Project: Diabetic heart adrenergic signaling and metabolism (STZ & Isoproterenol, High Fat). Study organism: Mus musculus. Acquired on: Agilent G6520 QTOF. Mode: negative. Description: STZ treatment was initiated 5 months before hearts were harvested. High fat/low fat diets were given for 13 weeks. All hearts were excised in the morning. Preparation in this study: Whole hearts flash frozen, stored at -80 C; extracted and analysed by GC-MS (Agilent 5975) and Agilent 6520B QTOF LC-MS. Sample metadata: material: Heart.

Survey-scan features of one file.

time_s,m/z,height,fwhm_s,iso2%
1001,581.368,1.4e3,260,-
1014,390.254,1.4e3,97,-
1018,174.957,1.5e3,12,-
1019,503.277,1.5e3,71,-
1021,255.233,1.4e3,108,-
1022,268.902,1.6e3,120,-
1023,312.907,1.3e3,90,-
1027,807.991,2.2e3,779,-
1030,247.044,1.4e3,13,-
1031,463.274,1.8e3,83,-
1032,489.280,2.2e3,185,-
1037,268.902,1.9e3,100,-
1037,434.298,1.8e3,232,-
1043,198.955,1.9e3,143,-
1043,435.284,1.6e3,208,-
1046,325.022,1.8e3,28,-
1049,174.958,1.5e3,51,-
1052,312.905,1.4e3,22,-
1054,247.043,1.6e3,26,-
1055,487.284,3.5e3,268,-
1056,210.933,4.1e3,272,-
1060,116.954,1.3e3,6,-
1066,156.946,1.5e3,106,-
1067,433.297,5.3e3,282,-
1067,310.903,3.2e3,181,-
1069,463.272,1.8e3,81,-
1069,173.958,1.7e3,179,-
1073,325.026,1.5e3,15,-
1077,407.281,5.1e3,219,11
1077,247.044,1.6e3,69,-
1083,488.281,1.4e3,15,-
1085,208.935,8.7e3,351,-
1088,489.280,2.1e3,78,-
1090,234.923,5.7e3,268,-
1096,286.913,1.3e4,254,-
1099,325.023,1.6e3,41,-
1099,329.031,1.3e3,12,-
1102,461.273,3.8e3,253,-
1104,232.925,3.8e4,259,-
1104,364.890,3.0e3,170,-
